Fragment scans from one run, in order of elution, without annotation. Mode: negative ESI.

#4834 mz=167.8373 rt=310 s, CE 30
over 70%: 132.8680
10 to 30%: 167.8369	43.6703	44.0753	99.4779	58.2660	52.4233	78.3594

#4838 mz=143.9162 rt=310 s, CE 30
over 70%: 99.9264
10 to 30%: 143.9167	100.9342

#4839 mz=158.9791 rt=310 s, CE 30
over 70%: 130.9843
30 to 70%: 114.9894
10 to 30%: 44.9983	83.9633

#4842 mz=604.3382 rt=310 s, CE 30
over 70%: 558.3306
10 to 30%: 237.9794	566.1769	524.9924	259.1708	208.0874

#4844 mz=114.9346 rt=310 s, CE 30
over 70%: 114.9347
up to 10%: 43.6462	97.7765	57.0202	51.8593	40.1316

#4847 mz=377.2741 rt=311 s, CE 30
over 70%: 162.8464	147.6161	71.6126	73.8857	70.5891	69.0336

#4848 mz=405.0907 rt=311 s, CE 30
over 70%: 226.9880
30 to 70%: 269.0350
10 to 30%: 397.3966	175.8894	61.9884	112.9910

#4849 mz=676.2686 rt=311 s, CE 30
over 70%: 116.9290
up to 10%: 152.9959

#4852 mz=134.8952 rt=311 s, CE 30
over 70%: 134.8953
up to 10%: 80.0640	69.8820

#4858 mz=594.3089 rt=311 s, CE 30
over 70%: 558.3322
10 to 30%: 559.3383
up to 10%: 377.2229	452.2903	297.3570	74.0531

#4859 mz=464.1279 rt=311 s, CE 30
over 70%: 61.9886
10 to 30%: 419.0513	50.5037	243.9921	71.4379

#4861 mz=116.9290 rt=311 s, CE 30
over 70%: 116.9291
up to 10%: 99.9262	73.0299

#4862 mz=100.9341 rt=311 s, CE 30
over 70%: 100.9341
up to 10%: 73.0299	59.0140	57.0348

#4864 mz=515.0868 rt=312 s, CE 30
over 70%: 347.0125
10 to 30%: 461.1034
up to 10%: 348.0100	204.8098	434.1560

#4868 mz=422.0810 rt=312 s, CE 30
over 70%: 61.9888
30 to 70%: 258.3401	70.5389	152.8825	97.5738	72.2773	167.2801

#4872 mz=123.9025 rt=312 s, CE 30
over 70%: 123.9027
up to 10%: 68.4001	57.8188

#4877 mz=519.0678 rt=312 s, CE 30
over 70%: 149.0772	349.0103	98.8792	66.9160

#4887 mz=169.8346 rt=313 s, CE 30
over 70%: 125.0250	134.8663
30 to 70%: 169.8358
10 to 30%: 132.8688	64.9471

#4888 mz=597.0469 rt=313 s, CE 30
over 70%: 116.9289
10 to 30%: 558.3308	378.2505	82.9856	112.1020

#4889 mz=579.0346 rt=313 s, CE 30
over 70%: 116.9288
10 to 30%: 93.2483	250.3701	168.1882	140.5766	153.9524

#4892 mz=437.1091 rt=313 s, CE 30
over 70%: 269.0350
30 to 70%: 69.8131	75.9625	105.5218	69.7902

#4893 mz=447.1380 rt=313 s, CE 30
over 70%: 269.0351
10 to 30%: 74.9012	252.7752
up to 10%: 270.0380	268.2044	113.9503	270.1566

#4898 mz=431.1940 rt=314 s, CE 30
over 70%: 431.1942
10 to 30%: 178.9115	413.1873	374.9856	116.9292	369.7617	177.9035	233.0560

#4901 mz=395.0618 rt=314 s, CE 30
over 70%: 116.9289
30 to 70%: 226.9887	269.0355	194.9066
10 to 30%: 349.0131

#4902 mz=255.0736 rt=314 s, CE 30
over 70%: 208.6457	167.5984	151.2284	60.2404	75.2169

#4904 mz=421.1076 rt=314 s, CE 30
over 70%: 209.9737
10 to 30%: 61.9886	115.9956	69.8797	93.8844	271.0927

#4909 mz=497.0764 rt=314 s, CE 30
over 70%: 274.8836
30 to 70%: 213.6712	83.2147

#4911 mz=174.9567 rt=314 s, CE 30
over 70%: 146.9618
10 to 30%: 44.9984
up to 10%: 174.9564	118.9668	130.0601	116.9291	112.0489

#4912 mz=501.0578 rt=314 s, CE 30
over 70%: 439.0219
30 to 70%: 472.0200	116.9292	465.0417	501.0558	454.0051	455.0174	497.0495	61.9886	449.4131

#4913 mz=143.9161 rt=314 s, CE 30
over 70%: 99.9263
30 to 70%: 100.9343
10 to 30%: 143.9170

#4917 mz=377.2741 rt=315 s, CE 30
over 70%: 332.7585	153.4948	160.3125	231.5184	186.1188	52.9138	120.4414

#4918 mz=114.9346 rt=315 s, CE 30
over 70%: 114.9347
up to 10%: 71.0144	93.6230	51.7097	55.7704	50.3957

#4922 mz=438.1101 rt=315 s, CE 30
over 70%: 379.1208
30 to 70%: 407.1880	395.1474	269.0374	380.1249	394.1430
10 to 30%: 338.6820

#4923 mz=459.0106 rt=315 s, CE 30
over 70%: 116.9293
30 to 70%: 96.8378	76.2239	150.3277	449.9496

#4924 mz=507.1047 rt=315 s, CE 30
over 70%: 461.1002
10 to 30%: 114.2356	94.3138	58.3314	80.5097

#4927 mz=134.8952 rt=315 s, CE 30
over 70%: 134.8953
up to 10%: 46.0192

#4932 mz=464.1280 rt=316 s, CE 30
over 70%: 61.9887
10 to 30%: 57.0618	98.0129	150.9250	235.2406

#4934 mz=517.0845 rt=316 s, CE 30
over 70%: 347.0087
30 to 70%: 349.0119
10 to 30%: 463.1057	393.0821	466.2924	62.9701

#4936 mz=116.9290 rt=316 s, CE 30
over 70%: 116.9291
up to 10%: 99.9262	73.0298

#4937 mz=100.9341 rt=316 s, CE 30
over 70%: 100.9341
up to 10%: 73.0300	59.0140	57.0348

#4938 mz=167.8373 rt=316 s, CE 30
over 70%: 132.8685
30 to 70%: 167.8380
10 to 30%: 49.8114	90.3087	104.4691	104.7573	49.6861	130.8563	52.5754

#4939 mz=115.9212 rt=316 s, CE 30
over 70%: 115.9213
10 to 30%: 99.9264

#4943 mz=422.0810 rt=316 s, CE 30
over 70%: 61.9888
10 to 30%: 330.1725	50.2644	78.7390	53.2818

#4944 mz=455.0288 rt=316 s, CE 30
over 70%: 391.2377	409.2481
30 to 70%: 345.2530	120.8496

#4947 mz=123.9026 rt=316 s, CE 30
over 70%: 123.9025
up to 10%: 94.0303	95.8793	71.9038	40.0219

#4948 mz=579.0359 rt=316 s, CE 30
over 70%: 116.9290
10 to 30%: 211.9874	95.2560	351.4890	281.8328

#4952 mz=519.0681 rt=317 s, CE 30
over 70%: 511.4053	187.0781	109.7489	65.3301	89.7835	134.3855

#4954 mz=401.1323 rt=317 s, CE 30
over 70%: 269.0349
up to 10%: 270.0386	124.0512

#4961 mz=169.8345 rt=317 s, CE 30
over 70%: 134.8660	125.0250
30 to 70%: 169.8348	132.8684
up to 10%: 126.0286	81.0351

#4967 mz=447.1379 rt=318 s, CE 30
over 70%: 269.0349
up to 10%: 304.7596	270.0404	242.0065

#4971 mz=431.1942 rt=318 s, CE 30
over 70%: 431.1952
10 to 30%: 178.9118	413.1843	162.9170	116.9288
up to 10%: 177.9042	194.9069	100.9340	179.9157	205.9346	395.1730	320.7177	414.1865	419.3905

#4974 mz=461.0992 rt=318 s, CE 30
over 70%: 461.0983
30 to 70%: 329.0049
10 to 30%: 443.0935	333.3958

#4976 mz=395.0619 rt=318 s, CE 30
over 70%: 116.9290	226.9876
30 to 70%: 269.0348	349.0126
10 to 30%: 173.9324	177.0967	93.0203

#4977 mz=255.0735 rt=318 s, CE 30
over 70%: 140.3544	57.7492	82.6381	164.2927	52.7369

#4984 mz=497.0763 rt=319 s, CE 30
over 70%: 461.1018	75.3584	54.4013	184.1113	61.6402	268.8448	262.6202

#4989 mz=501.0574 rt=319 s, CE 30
over 70%: 116.9292	439.0232	472.0209
30 to 70%: 465.0434	201.8532	242.0604	196.8220	62.0131	71.0731

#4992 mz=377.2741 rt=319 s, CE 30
over 70%: 110.2035	78.8428	121.8969	65.6425	267.5627	121.5048	167.1689	77.3086	115.3782	76.6057

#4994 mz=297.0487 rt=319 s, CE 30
over 70%: 297.0486
10 to 30%: 278.8207	281.0152	149.0101	183.0145	264.9851	262.2326	78.9538

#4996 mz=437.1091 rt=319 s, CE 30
over 70%: 269.0349
30 to 70%: 116.9292
up to 10%: 419.3670	270.0373	234.7819	355.9625	56.8922	364.0728

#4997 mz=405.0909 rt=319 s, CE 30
over 70%: 269.0352	226.9883	116.9295
10 to 30%: 397.3086	323.8894	113.0614

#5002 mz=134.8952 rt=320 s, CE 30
over 70%: 134.8953
up to 10%: 134.8679	134.0480

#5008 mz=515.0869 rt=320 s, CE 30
over 70%: 347.0122
10 to 30%: 461.1017	348.0143
up to 10%: 491.4459	305.6949	199.9598

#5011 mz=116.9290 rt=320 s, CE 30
over 70%: 116.9291
up to 10%: 99.9263	73.0300

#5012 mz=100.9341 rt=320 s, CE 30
over 70%: 100.9341
up to 10%: 73.0300	59.0142	57.0349	41.0669

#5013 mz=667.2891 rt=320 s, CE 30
over 70%: 265.1491
up to 10%: 622.3596

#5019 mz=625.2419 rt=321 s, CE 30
over 70%: 265.1486
10 to 30%: 565.7920	586.7337	166.8361	328.7127	156.0716

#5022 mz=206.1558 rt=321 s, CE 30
over 70%: 206.1559
up to 10%: 63.7180	50.1750	65.1677	102.2657	103.0496

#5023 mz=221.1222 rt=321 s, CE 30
over 70%: 63.7048	66.8093	60.0764	69.6483	73.7685	62.5451

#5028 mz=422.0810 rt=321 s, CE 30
over 70%: 61.9888
10 to 30%: 305.2980	275.8371	54.0243

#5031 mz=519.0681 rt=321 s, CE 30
over 70%: 349.0103	348.0146	116.9290
30 to 70%: 347.0129	463.1000
10 to 30%: 503.9551	489.9404	350.0084	61.9886	462.0991	474.9117	133.0346	156.8188

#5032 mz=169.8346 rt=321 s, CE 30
over 70%: 134.8661	125.0250
30 to 70%: 132.8687	169.8352
up to 10%: 45.9482

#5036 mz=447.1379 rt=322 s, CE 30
over 70%: 269.0349
up to 10%: 270.0348

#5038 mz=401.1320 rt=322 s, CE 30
over 70%: 269.0349
up to 10%: 269.0708	270.0371

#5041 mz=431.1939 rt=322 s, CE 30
over 70%: 431.1950
10 to 30%: 178.9117	413.1826	162.9168	116.9290
up to 10%: 177.9031	414.1862	152.9966	205.9355	395.1736	194.9058	179.9182	194.0566	308.9922

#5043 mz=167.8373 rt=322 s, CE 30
over 70%: 132.8684
30 to 70%: 167.8380
10 to 30%: 91.0079

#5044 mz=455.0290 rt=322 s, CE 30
over 70%: 391.2377	409.2478
10 to 30%: 370.6019	284.6376	81.9109	321.6075	75.4041

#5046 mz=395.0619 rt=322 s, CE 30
over 70%: 116.9292	226.9885
30 to 70%: 269.0367
10 to 30%: 265.1491	194.9072	349.0106	272.9297	337.7977

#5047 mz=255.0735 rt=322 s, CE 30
over 70%: 112.0065	53.5400	66.5060

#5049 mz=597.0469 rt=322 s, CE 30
over 70%: 116.9288
10 to 30%: 191.7498	326.6262	164.0786	82.7626	173.4196	69.3087	97.2958	89.3175	84.9368

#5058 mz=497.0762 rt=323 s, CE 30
over 70%: 461.0993	491.0457
30 to 70%: 93.5729	164.6927	162.2666

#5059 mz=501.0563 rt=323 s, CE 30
over 70%: 439.0210	472.0148	116.9296
30 to 70%: 501.0577	486.0318	231.0161	61.9889	150.8547

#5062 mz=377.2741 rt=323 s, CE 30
over 70%: 149.3948	105.8505	169.4332

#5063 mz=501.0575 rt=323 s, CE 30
over 70%: 472.0166
30 to 70%: 439.0198	231.0165	116.9288	501.0574	171.8681	58.0481

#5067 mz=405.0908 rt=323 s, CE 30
over 70%: 269.0356	226.9882
30 to 70%: 138.7629
10 to 30%: 246.9159	58.7806

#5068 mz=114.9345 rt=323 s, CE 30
over 70%: 114.9347
up to 10%: 71.0139	87.9080	41.0447	104.8636

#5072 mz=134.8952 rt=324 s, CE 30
over 70%: 134.8953
up to 10%: 99.9268	52.8984

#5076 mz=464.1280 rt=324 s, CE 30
over 70%: 61.9887
up to 10%: 419.0537

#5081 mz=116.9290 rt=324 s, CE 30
over 70%: 116.9292
up to 10%: 99.9262	73.0299

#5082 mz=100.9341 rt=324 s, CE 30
over 70%: 100.9341
up to 10%: 73.0300	59.0141	84.9744

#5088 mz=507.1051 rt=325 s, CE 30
over 70%: 461.0987
10 to 30%: 462.1003	238.2623	114.0101	439.2040	484.7273

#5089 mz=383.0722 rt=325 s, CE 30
over 70%: 337.3483
30 to 70%: 88.0745	235.8086	97.8746	228.0934	92.9082	166.1582	205.8040

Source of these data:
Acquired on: Thermo Orbitrap Exploris 120
Material: sterilized milk culture
Method: negative ion mode
Group: psychrophile
Treatment: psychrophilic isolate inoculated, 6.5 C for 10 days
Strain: isolate A40
Sample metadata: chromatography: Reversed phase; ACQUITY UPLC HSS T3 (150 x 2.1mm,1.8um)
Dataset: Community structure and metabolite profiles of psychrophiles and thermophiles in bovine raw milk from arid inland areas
